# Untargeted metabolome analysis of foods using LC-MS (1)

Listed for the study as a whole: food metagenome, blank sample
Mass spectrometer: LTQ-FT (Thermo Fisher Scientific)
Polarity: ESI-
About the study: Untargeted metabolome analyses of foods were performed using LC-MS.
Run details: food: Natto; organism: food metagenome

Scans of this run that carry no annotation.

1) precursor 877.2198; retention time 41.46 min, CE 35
# m/z  Rel. Int.
859.293  93.7
858.391  100.0
846.620  3.6
845.898  5.0
842.417  3.6
841.428  8.4
840.415  5.8
833.535  14.1
832.485  17.9
815.484  3.8
814.342  3.3
772.181  3.4
761.450  4.3
747.081  4.5

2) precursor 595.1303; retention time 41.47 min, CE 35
# m/z  Rel. Int.
577.094  9.2
415.144  2.8
398.236  6.9
397.081  91.3
389.178  14.4
372.138  8.2
371.096  100.0
353.149  6.4
327.173  12.7
291.160  3.2
265.134  6.0
223.084  9.1
197.074  5.4
173.068  7.8

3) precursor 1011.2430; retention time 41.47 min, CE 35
# m/z  Rel. Int.
993.488  28.9
992.470  100.0
988.357  1.7
981.610  2.4
980.399  3.3
979.534  3.4
975.427  2.6
974.432  4.5
971.073  1.5
967.596  6.6
966.607  8.4
949.391  2.2
948.460  3.9
906.347  1.8

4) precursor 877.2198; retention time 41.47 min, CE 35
# m/z  Rel. Int.
869.596  1.4
861.407  29.2
860.393  100.0
848.607  2.2
847.887  1.5
843.375  3.3
842.446  3.8
835.484  3.7
834.498  6.5
817.483  2.5
816.426  2.6
763.610  1.8
748.702  1.5
450.308  1.8

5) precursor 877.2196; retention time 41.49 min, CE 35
# m/z  Rel. Int.
860.462  100.0
859.406  70.1
856.423  2.3
855.270  2.6
848.517  5.2
847.557  5.9
842.453  4.2
841.371  5.9
834.416  7.7
833.367  12.3
816.530  2.5
815.487  2.3
748.465  3.1
660.343  2.3

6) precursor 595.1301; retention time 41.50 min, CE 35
# m/z  Rel. Int.
577.134  7.5
415.086  2.6
398.149  8.9
397.096  94.8
389.111  15.4
372.113  4.5
371.091  100.0
353.154  4.6
327.181  13.8
265.191  3.8
223.087  8.4
197.092  7.5
191.048  3.6
172.881  8.9

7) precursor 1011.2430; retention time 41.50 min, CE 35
# m/z  Rel. Int.
993.494  27.8
992.520  100.0
981.645  2.3
980.331  5.2
979.540  5.3
976.753  1.4
975.490  3.7
974.394  4.3
967.622  6.3
966.573  10.1
948.548  4.4
906.598  2.7
569.464  1.9
454.478  1.5

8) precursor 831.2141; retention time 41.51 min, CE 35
# m/z  Rel. Int.
813.380  94.0
812.439  100.0
801.566  18.8
800.406  8.4
795.473  5.7
794.353  7.1
787.463  16.4
786.436  19.4
769.436  5.2
768.398  5.6
750.359  6.1
702.529  30.9
685.457  6.0
684.352  9.2

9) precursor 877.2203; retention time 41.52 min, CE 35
# m/z  Rel. Int.
860.443  100.0
859.505  97.7
848.475  6.0
847.436  4.6
846.685  6.9
842.398  7.3
841.373  8.7
834.384  12.6
833.416  11.1
816.366  5.8
815.328  4.3
762.429  4.3
748.572  2.9
730.347  2.7

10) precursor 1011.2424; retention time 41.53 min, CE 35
# m/z  Rel. Int.
993.458  38.5
992.429  100.0
981.693  2.4
980.398  3.0
979.470  2.0
975.563  3.6
974.461  4.4
970.707  2.9
967.636  8.9
966.535  8.8
949.585  4.6
948.442  5.5
906.526  2.1
864.352  1.8

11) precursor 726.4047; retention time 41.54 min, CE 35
# m/z  Rel. Int.
709.470  33.0
708.471  100.0
697.467  37.8
696.442  99.7
679.505  15.9
678.440  51.0
595.261  8.2
542.367  19.0
454.374  6.0
427.319  5.6
384.264  5.8
355.302  15.2
341.382  8.4
340.249  54.5

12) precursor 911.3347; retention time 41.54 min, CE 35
# m/z  Rel. Int.
893.385  49.4
892.372  100.0
875.440  6.7
874.354  13.8
867.464  1.3
866.614  2.3
822.545  1.1
821.565  1.4
699.334  1.1
637.355  1.1
580.477  1.3

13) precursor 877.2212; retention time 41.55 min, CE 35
# m/z  Rel. Int.
860.370  100.0
859.394  89.2
848.531  3.0
847.605  5.2
846.458  3.5
842.478  5.0
841.423  12.1
837.705  3.0
834.431  6.8
833.447  10.9
816.545  3.6
815.497  4.0
763.539  2.4
450.323  2.5

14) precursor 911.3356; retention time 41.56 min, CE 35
# m/z  Rel. Int.
893.390  47.0
892.413  100.0
875.483  6.4
874.370  13.4
867.531  1.6
866.568  2.2
821.393  1.7

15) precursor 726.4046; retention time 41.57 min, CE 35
# m/z  Rel. Int.
709.421  33.7
708.438  99.6
697.547  35.4
696.476  100.0
679.444  19.6
678.398  53.9
595.386  8.6
542.363  19.4
512.246  5.3
454.410  5.6
384.274  8.2
355.251  13.1
341.274  8.3
340.248  51.6

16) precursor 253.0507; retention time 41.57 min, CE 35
# m/z  Rel. Int.
225.997  22.2
225.038  56.1
224.120  62.0
222.957  36.5
209.977  17.0
208.933  100.0
207.131  6.3
197.087  23.8
196.044  12.5
194.881  8.2
185.179  11.8
182.143  5.5
132.973  5.4
131.880  18.6

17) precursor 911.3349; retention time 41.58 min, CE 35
# m/z  Rel. Int.
893.391  60.2
892.373  100.0
875.359  7.0
874.407  10.2
867.552  1.1
866.611  1.6
821.702  2.4
699.385  1.5

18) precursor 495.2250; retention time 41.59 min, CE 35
# m/z  Rel. Int.
477.421  1.3
424.443  1.5
389.271  25.3
345.320  18.1
330.258  1.8
292.120  3.3
261.157  100.0
241.127  1.8
233.090  4.6
224.116  1.6
223.119  3.5
217.192  2.1
164.033  2.4
147.075  1.4

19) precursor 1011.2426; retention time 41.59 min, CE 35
# m/z  Rel. Int.
995.422  11.5
994.466  75.3
993.475  100.0
989.906  5.0
977.620  4.1
976.454  6.8
975.438  4.2
968.675  18.2
967.583  18.9
950.458  7.5
949.503  7.7
705.438  5.8
625.416  31.5
607.362  23.5

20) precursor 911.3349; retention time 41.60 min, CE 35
# m/z  Rel. Int.
894.430  100.0
893.344  38.9
881.440  1.1
876.480  14.3
875.335  6.0
868.626  3.3
867.898  1.3
850.444  9.2
832.390  4.5
822.444  1.7
797.499  1.6
691.528  4.6
647.479  2.9
611.495  3.2

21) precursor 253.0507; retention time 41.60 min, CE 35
# m/z  Rel. Int.
225.106  94.4
224.075  100.0
222.924  63.8
211.007  15.1
210.058  10.0
209.068  96.3
208.123  53.0
197.066  41.3
196.071  17.6
195.180  10.0
181.104  12.1
159.829  9.9
134.941  26.1
131.858  15.6

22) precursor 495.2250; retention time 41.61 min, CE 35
# m/z  Rel. Int.
477.359  1.6
451.323  1.5
432.271  1.4
389.222  23.1
345.281  17.5
292.198  3.7
262.220  1.3
261.146  100.0
241.187  2.8
233.180  3.9
223.084  4.2
217.226  1.9
164.081  2.4
147.018  1.8

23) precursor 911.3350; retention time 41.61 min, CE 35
# m/z  Rel. Int.
894.438  97.6
893.424  100.0
881.679  1.1
876.485  15.5
875.318  10.2
868.505  4.2
867.457  3.5
850.566  5.2
832.375  2.1
822.571  2.5
691.452  5.0
647.430  3.0
611.452  3.4
567.449  1.5

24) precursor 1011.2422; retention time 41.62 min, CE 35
# m/z  Rel. Int.
995.561  11.9
994.495  54.0
993.509  100.0
978.554  3.9
976.559  5.3
975.382  6.5
968.498  15.7
967.499  22.8
950.488  4.6
949.534  12.3
705.371  5.9
625.428  18.1
608.559  3.1
607.430  13.3

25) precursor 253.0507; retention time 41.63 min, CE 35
# m/z  Rel. Int.
226.080  14.9
225.066  65.3
224.057  100.0
223.093  44.6
210.131  6.9
209.107  56.7
208.057  62.0
197.034  21.3
196.098  6.5
181.155  8.4
166.840  6.4
135.073  13.6
133.820  8.7
133.128  6.9

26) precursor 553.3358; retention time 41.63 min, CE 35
# m/z  Rel. Int.
536.420  27.3
535.322  35.6
438.403  4.1
425.463  8.3
422.291  100.0
404.375  20.7
340.361  3.2
326.205  97.9
282.260  14.0
243.190  16.3
226.077  11.8
225.179  9.1
208.167  4.8
195.065  3.3

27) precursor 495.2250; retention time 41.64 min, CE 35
# m/z  Rel. Int.
424.420  1.2
389.310  25.2
363.292  1.6
345.323  20.7
292.217  2.3
262.156  1.3
261.129  100.0
241.158  2.5
233.093  3.8
224.108  1.3
223.169  2.6
217.206  2.5
163.975  2.1
147.027  1.3

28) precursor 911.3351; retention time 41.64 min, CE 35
# m/z  Rel. Int.
894.406  65.1
893.372  100.0
876.462  8.4
875.384  9.9
868.607  2.7
867.446  1.7
850.575  2.7
822.506  1.7
691.444  3.4
647.404  1.0
611.383  1.7

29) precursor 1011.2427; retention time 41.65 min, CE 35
# m/z  Rel. Int.
995.531  6.5
994.471  40.3
993.510  100.0
976.519  3.6
975.468  6.8
968.458  11.9
967.593  20.7
966.939  4.8
950.601  4.6
949.463  11.0
705.498  3.3
625.533  13.4
607.470  9.1
496.408  3.1

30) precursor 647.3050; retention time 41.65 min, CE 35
# m/z  Rel. Int.
629.326  100.0
617.371  1.3
611.493  1.3
603.495  2.5
602.431  1.6
532.353  2.0
461.241  3.3
447.384  1.8
430.253  7.1
412.339  23.6
332.351  4.7
315.162  1.8
242.294  1.9
216.222  2.3

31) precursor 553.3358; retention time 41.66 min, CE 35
# m/z  Rel. Int.
536.464  26.8
535.376  34.7
425.303  6.8
422.358  100.0
405.262  3.5
404.313  22.0
340.226  4.0
326.301  86.7
282.264  19.9
243.173  19.1
226.190  9.5
225.099  11.9
208.048  6.4
195.226  3.6

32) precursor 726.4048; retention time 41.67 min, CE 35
# m/z  Rel. Int.
708.471  84.2
707.350  7.1
696.540  100.0
681.464  4.7
678.381  45.2
646.468  5.3
645.404  10.0
595.421  6.3
542.487  19.9
524.312  4.3
454.340  5.0
355.328  9.0
354.317  4.8
340.346  47.1

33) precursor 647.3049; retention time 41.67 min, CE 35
# m/z  Rel. Int.
629.325  100.0
617.525  1.6
611.345  1.2
603.467  2.0
532.355  1.3
461.367  3.5
447.261  2.3
430.272  8.7
412.292  25.0
332.208  5.1
315.186  2.0
244.147  1.5
242.248  2.0
216.198  1.8

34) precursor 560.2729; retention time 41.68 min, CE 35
# m/z  Rel. Int.
543.264  1.5
542.270  100.0
515.286  1.2
430.351  4.0
412.213  27.7
374.246  4.7
332.236  12.4
315.256  1.5
244.161  1.4

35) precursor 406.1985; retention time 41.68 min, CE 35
# m/z  Rel. Int.
388.245  100.0
275.161  2.6
257.149  13.0
241.131  8.4
214.140  1.3
164.070  1.6
128.043  1.7

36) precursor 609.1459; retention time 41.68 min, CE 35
# m/z  Rel. Int.
599.766  6.5
591.251  9.9
590.249  26.4
489.257  7.8
479.346  5.3
447.143  10.1
429.215  93.9
393.185  5.2
327.219  9.9
309.206  5.4
285.053  100.0
284.083  50.2
257.128  10.7
255.067  10.9

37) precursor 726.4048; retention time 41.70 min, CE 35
# m/z  Rel. Int.
708.489  100.0
707.517  10.1
696.487  96.4
682.564  8.9
678.406  48.9
646.552  6.8
645.469  11.2
595.524  5.3
542.407  19.7
468.449  5.3
454.432  5.7
355.366  10.7
354.246  5.8
340.240  46.1

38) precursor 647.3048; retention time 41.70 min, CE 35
# m/z  Rel. Int.
629.302  100.0
617.517  2.2
603.498  2.2
532.369  1.5
461.290  4.5
447.375  3.4
430.404  6.1
429.794  3.3
412.334  22.0
332.195  5.5
315.177  1.4
244.151  1.1
242.270  2.4
216.175  2.7

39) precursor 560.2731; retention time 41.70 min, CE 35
# m/z  Rel. Int.
543.330  1.8
542.260  100.0
516.404  1.1
430.344  3.7
412.185  30.1
374.310  5.3
332.239  11.4
315.235  1.1
244.118  1.1

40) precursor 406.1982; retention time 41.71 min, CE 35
# m/z  Rel. Int.
388.229  100.0
275.267  2.8
257.134  12.4
241.125  7.6
214.020  1.3
164.069  1.3
127.968  1.8

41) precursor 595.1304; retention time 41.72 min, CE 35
# m/z  Rel. Int.
585.240  5.3
577.334  21.5
576.324  23.2
558.251  5.4
397.044  100.0
389.175  12.1
371.052  70.5
353.150  4.8
327.081  18.1
291.063  4.1
265.188  4.4
222.997  9.5
196.988  8.0
172.969  10.0

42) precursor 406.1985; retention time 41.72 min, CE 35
# m/z  Rel. Int.
388.226  100.0
275.226  3.1
257.093  12.1
241.213  7.0
164.092  1.7
128.039  1.7

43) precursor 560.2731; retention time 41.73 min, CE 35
# m/z  Rel. Int.
543.325  1.9
542.287  100.0
530.372  1.1
516.400  1.3
430.249  2.7
412.299  27.6
374.304  4.6
332.220  12.9
315.231  1.1
244.126  1.2
185.087  1.1

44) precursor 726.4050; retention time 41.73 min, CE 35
# m/z  Rel. Int.
708.433  100.0
707.276  7.5
696.430  99.5
682.533  13.7
678.525  46.4
664.508  6.1
646.350  7.1
645.462  15.8
595.438  6.1
542.333  18.9
468.450  6.4
355.267  12.9
354.311  6.1
340.238  47.9

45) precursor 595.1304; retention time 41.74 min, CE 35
# m/z  Rel. Int.
585.426  9.9
577.311  19.0
576.245  28.6
559.300  4.4
558.230  6.0
397.152  100.0
389.151  9.8
371.145  82.6
353.079  7.2
327.168  14.9
265.186  4.4
223.089  13.2
197.121  4.4
173.000  7.7

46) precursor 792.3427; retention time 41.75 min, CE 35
# m/z  Rel. Int.
775.423  1.2
774.384  100.0
773.658  14.5
756.368  20.9
748.515  1.8
747.430  1.3
738.443  2.3
662.414  1.5
610.331  1.4
592.404  1.8
512.282  2.7
494.380  1.2

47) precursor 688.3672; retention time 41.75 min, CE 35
# m/z  Rel. Int.
670.386  3.3
669.452  2.6
644.394  100.0
479.376  3.1

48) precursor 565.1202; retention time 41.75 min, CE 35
# m/z  Rel. Int.
547.358  14.7
546.405  27.8
534.375  12.6
529.260  9.3
521.234  6.3
520.414  10.0
389.197  9.3
371.112  84.7
367.116  100.0
341.115  32.8
327.202  10.7
265.061  6.6
197.146  7.1
173.010  11.7

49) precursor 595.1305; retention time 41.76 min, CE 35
# m/z  Rel. Int.
585.361  6.9
577.222  34.5
576.286  44.9
559.307  5.4
558.370  7.0
397.075  100.0
389.153  12.7
371.068  72.9
353.090  7.6
327.085  15.5
265.158  6.6
223.042  13.2
197.125  7.6
172.910  8.0

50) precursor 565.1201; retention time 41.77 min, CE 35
# m/z  Rel. Int.
547.310  11.6
546.348  23.0
529.268  11.7
520.359  7.0
397.194  5.3
389.088  7.6
371.085  71.3
367.148  100.0
341.077  35.1
327.178  10.6
265.163  4.4
196.991  6.1
193.086  5.6
172.972  7.1

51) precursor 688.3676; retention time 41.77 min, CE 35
# m/z  Rel. Int.
670.453  2.6
669.317  2.6
644.399  100.0
479.345  3.1

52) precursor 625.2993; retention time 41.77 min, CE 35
# m/z  Rel. Int.
608.348  53.9
607.383  83.0
581.531  25.1
496.406  99.0
494.293  14.6
450.406  12.5
420.344  11.0
416.371  20.3
399.354  14.1
350.334  13.6
349.263  18.9
332.190  39.3
292.201  100.0
275.241  39.2

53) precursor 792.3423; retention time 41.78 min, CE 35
# m/z  Rel. Int.
774.393  100.0
773.689  15.2
756.471  20.1
748.290  2.8
663.555  3.8
662.830  2.4
662.062  2.7
661.038  1.9
643.332  2.8
628.182  1.4
610.381  1.4
592.184  1.4
530.103  1.6
512.438  3.7

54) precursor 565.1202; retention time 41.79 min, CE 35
# m/z  Rel. Int.
547.309  8.0
546.312  12.4
534.409  7.4
529.287  7.0
397.219  8.4
389.153  10.3
371.098  74.2
367.154  100.0
341.147  19.9
327.171  13.0
323.160  7.4
265.149  6.2
197.013  6.4
172.995  12.6

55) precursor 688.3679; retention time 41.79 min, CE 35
# m/z  Rel. Int.
670.485  2.1
669.450  1.3
644.408  100.0
479.402  3.1

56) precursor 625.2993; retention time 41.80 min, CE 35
# m/z  Rel. Int.
608.326  55.1
607.421  79.9
594.338  9.7
581.392  33.5
496.400  64.4
462.437  12.9
460.377  10.5
416.331  25.7
350.255  10.7
349.315  18.3
332.215  51.2
292.179  100.0
275.146  40.8
221.038  15.5

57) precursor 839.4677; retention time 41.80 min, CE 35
# m/z  Rel. Int.
821.562  10.7
820.597  3.8
795.584  10.7
733.454  7.5
628.441  3.2
627.357  100.0
583.413  3.1
561.362  3.0
530.326  10.5
479.371  3.3
433.195  2.6
422.377  2.7
389.402  2.6
277.215  15.2

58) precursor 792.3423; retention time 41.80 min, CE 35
# m/z  Rel. Int.
775.502  3.6
774.337  100.0
756.397  14.9
748.549  2.9
747.428  3.2
738.410  1.6
663.396  1.5
662.317  3.4
644.417  1.2
592.461  1.5
512.416  1.5

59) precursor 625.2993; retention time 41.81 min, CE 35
# m/z  Rel. Int.
608.445  57.9
607.382  64.6
581.507  35.9
496.382  53.4
462.272  11.8
460.325  10.6
420.411  12.6
416.305  24.9
350.285  13.6
349.219  12.2
332.262  43.4
292.198  100.0
275.136  40.7
221.059  10.6

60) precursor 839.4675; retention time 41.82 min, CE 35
# m/z  Rel. Int.
821.551  11.5
820.562  3.8
795.506  11.5
794.565  3.0
733.479  8.5
628.487  4.5
627.374  100.0
583.521  3.8
530.428  9.6
486.449  3.3
479.431  3.7
433.241  4.8
308.294  3.6
277.146  17.0
